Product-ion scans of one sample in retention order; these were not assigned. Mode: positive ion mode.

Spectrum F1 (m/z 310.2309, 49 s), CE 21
strong (>30%): 125.1075 207.1859 310.2309
medium (5-30%): 79.1124 213.1197 239.1587 304.0987

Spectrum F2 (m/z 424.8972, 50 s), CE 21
strong (>30%): 80.0527 158.9642 200.1678 288.9214 371.0359 424.8947
medium (5-30%): 50.9127 91.0043 94.9412 104.9587

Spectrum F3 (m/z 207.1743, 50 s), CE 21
strong (>30%): 207.1743
medium (5-30%): 72.9740 125.1071 141.1281

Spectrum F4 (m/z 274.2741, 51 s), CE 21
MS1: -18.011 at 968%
strong (>30%): 274.2740
medium (5-30%): 54.0752 54.3243 56.4568 60.0974 66.4113 74.5961 87.3283 94.3837 98.5712 119.2872 270.6138

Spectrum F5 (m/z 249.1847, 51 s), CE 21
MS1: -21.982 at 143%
strong (>30%): 249.1840
medium (5-30%): 53.2923 56.8871 61.1712 101.2377 108.6061 118.5616 132.7280 134.8472 192.3305 196.6508

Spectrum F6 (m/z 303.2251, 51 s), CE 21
strong (>30%): 54.9901 102.1276 140.1166 286.2453 286.7186 293.1567

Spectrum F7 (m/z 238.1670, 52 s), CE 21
strong (>30%): 203.0855 238.1671
medium (5-30%): 82.0023 120.1344 131.0857 132.0891 173.8093

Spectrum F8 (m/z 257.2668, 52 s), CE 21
strong (>30%): 257.2669
medium (5-30%): 79.9001

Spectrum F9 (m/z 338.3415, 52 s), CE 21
strong (>30%): 338.3419
medium (5-30%): 70.9221 91.0455 96.9962 114.9226 182.7889

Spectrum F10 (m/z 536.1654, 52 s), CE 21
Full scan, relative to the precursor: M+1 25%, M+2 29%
strong (>30%): 72.8998 223.9225 299.0620 405.1707 415.0356 498.9362 519.0462 527.2876 536.1643
medium (5-30%): 67.0485 397.3893

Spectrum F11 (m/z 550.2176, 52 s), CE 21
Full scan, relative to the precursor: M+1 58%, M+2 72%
strong (>30%): 105.9134 196.1807 199.1550 277.2588 383.7977 550.2219

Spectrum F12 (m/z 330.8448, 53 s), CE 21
strong (>30%): 203.0856
medium (5-30%): 153.9670 155.9585 177.1658 242.0596 330.8450

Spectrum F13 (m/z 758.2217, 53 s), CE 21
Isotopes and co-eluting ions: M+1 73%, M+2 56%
strong (>30%): 758.2217
medium (5-30%): 149.0452 203.0853 239.0949 281.0517 299.0617 341.0183 355.0699 359.0288 415.0380 429.0895 503.1071
weak (<5%): 221.0852 225.0430

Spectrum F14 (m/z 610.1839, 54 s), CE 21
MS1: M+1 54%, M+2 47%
strong (>30%): 203.0850 355.0697 610.1833
medium (5-30%): 141.8339 221.0848 237.1765 239.0956 250.0571 262.1397 281.0509 285.0100 397.8318 415.0359 550.1439

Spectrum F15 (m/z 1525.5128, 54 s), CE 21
strong (>30%): 203.0854
medium (5-30%): 154.5929 155.8391 189.2956 204.5318 209.0265 257.7075 409.5942 429.3372 498.9472 627.2656 778.5150 1227.9020 1417.4900

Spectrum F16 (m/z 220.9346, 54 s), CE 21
strong (>30%): 90.9767 203.0858
medium (5-30%): 209.8630

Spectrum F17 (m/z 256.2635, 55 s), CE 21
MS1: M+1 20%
strong (>30%): 256.2635
medium (5-30%): 194.0096 203.0851
weak (<5%): 70.9762 115.1473 127.0688 202.0666

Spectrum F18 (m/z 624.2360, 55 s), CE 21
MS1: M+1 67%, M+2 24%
strong (>30%): 203.0854 221.0845 295.1024 624.2358
medium (5-30%): 131.0657 149.0368 149.0444 225.0435 239.0943 267.7178 344.0483 434.3547 565.3259

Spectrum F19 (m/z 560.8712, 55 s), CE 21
strong (>30%): 102.0306 108.1005 158.9640 244.2247 246.2234 530.0101

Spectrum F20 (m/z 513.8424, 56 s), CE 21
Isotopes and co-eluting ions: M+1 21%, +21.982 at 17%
strong (>30%): 191.1691 307.1046 357.3694 460.2500

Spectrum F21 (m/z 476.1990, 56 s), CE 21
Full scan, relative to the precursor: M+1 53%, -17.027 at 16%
strong (>30%): 140.0779 147.0754 150.0049 243.1700

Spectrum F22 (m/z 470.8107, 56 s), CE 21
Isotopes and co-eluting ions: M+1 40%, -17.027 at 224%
strong (>30%): 90.9395 104.9774 156.1975 214.2310 216.2652 244.0851 345.8479

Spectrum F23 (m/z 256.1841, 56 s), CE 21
strong (>30%): 256.1841
medium (5-30%): 194.0093
weak (<5%): 119.0600 148.0960 248.9232

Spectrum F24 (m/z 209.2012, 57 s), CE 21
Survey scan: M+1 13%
strong (>30%): 209.2012
medium (5-30%): 203.0856
weak (<5%): 74.9840 149.0235

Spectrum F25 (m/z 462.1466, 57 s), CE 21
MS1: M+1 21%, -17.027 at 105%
strong (>30%): 202.0779
medium (5-30%): 121.0005 127.0469 142.0936 146.1073 165.9456 168.9297

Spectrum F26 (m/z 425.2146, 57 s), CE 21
strong (>30%): 158.9640 203.0850 425.2142
medium (5-30%): 92.9708 149.8732 185.2216 250.3144 302.2106 387.3076

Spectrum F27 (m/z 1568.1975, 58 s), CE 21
strong (>30%): 202.0779
medium (5-30%): 203.0860 210.2587 216.9659 250.4138 254.1561 479.2591 650.9377 929.8556 1173.1732

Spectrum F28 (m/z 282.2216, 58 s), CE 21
strong (>30%): 90.9766 202.0776 282.2212
medium (5-30%): 69.9840 75.0542 98.1003 203.9900 257.1891

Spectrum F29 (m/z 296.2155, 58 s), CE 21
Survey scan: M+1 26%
strong (>30%): 202.0775 207.1856 296.2155
medium (5-30%): 90.9767 125.1075 164.9643 198.8090
weak (<5%): 203.0840

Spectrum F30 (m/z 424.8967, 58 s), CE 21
strong (>30%): 158.9643 202.0776
medium (5-30%): 58.0017 70.8993 81.9756 90.9769 160.8317 203.0840 207.7680 288.9226 424.8975

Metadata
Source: Homo sapiens; human cytomegalovirus
Mass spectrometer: Thermo Orbitrap Exploris 240
Run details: material: cultured primary fibroblast cells; treatment: HCMV infection with phosphonoacetic acid; method: positive mode, reversed phase C18; time: 72 hours post infection; dose: 100 ug/mL; strain: primary human foreskin fibroblasts (HFF)
Title: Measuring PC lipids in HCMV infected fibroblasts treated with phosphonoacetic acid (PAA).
